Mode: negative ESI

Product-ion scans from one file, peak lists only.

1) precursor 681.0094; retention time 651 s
54.078,7
59.014,69
105.086,8
141.017,35
162.965,7
217.003,100
218.006,27
360.016,12
374.992,81
375.996,32
476.684,10
518.005,14
614.538,7
637.917,7

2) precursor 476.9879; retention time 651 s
59.014,8
161.011,35
174.992,5
176.988,37
217.003,100
312.901,14
312.931,9
319.000,50
334.979,46
352.971,9

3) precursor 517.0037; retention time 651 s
59.014,6
201.026,7
217.003,100
352.917,8
359.015,13
374.993,46

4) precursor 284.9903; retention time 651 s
59.014,35
78.959,7
127.015,11
160.977,6
174.992,23
202.987,100
203.022,59
217.003,37

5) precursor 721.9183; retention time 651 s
59.014,68
102.892,9
115.894,9
116.972,13
141.017,100
176.987,10
190.875,10
217.003,63
218.006,11
374.992,14
462.556,9
528.839,9
546.696,11
662.962,9

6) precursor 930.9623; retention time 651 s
217.003,95
374.992,100
532.981,43
690.970,24
848.959,8

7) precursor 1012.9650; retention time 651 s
217.003,79
374.992,100
532.981,38
690.970,24
848.958,10

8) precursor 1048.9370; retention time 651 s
59.014,4
176.988,8
217.003,72
334.977,100
374.992,33
492.966,49
650.955,60
808.944,37

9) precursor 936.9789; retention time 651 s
217.003,83
374.992,100
532.981,40
690.969,47

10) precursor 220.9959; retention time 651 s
59.014,100
178.985,48
220.996,85

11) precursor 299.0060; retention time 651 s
59.014,18
174.993,12
217.003,100

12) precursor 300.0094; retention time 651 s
59.014,5
61.988,72
83.110,4
128.096,4
217.004,6
219.978,100

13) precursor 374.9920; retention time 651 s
59.014,11
174.993,8
217.003,100
374.993,12

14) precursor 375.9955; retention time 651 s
59.014,17
61.988,64
78.959,18
174.992,5
213.927,5
217.003,31
218.007,16
219.009,9
219.978,100
219.998,23

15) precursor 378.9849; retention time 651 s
59.014,30
174.992,10
178.985,10
214.897,8
217.003,100
220.996,92
378.986,18

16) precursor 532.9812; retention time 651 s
59.014,5
174.993,5
217.003,100
374.992,50

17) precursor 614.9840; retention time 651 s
217.003,100
374.992,71
532.981,31

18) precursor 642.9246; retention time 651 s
59.014,66
116.972,8
141.017,73
203.076,6
217.003,100
299.006,23
320.961,26
334.977,28
381.009,14
421.672,7
478.950,15
478.989,8
492.965,10
545.054,11

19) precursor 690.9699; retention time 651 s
217.003,100
374.992,71
532.981,19

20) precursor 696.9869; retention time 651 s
217.003,100
374.992,91
532.981,48

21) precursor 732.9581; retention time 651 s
176.988,24
217.003,14
334.977,100
492.967,31
650.955,46

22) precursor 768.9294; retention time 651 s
59.014,8
136.974,5
176.988,10
217.003,23
294.962,100
334.977,23
452.951,63
610.940,68
768.931,26

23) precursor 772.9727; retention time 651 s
217.003,100
374.992,95
532.981,31
690.969,16

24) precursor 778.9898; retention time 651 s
217.003,70
374.992,100
532.981,61
614.985,5

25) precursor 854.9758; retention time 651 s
217.003,94
374.992,100
532.981,35
690.970,35

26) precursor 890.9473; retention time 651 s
176.988,14
217.003,28
334.977,100
374.992,6
492.966,40
650.955,37
808.944,23

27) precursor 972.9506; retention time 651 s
176.988,12
217.003,30
334.977,100
374.992,10
492.966,50
650.955,48
808.943,34

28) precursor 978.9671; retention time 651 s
141.017,4
176.988,7
217.003,15
334.977,100
374.993,6
492.966,50
650.955,94
732.959,23

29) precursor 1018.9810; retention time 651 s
59.014,5
141.017,5
217.003,71
374.992,100
532.982,43
690.970,46
772.988,6

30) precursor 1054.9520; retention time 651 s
176.988,8
217.003,34
334.977,100
374.992,9
492.966,41
650.955,53
808.944,51
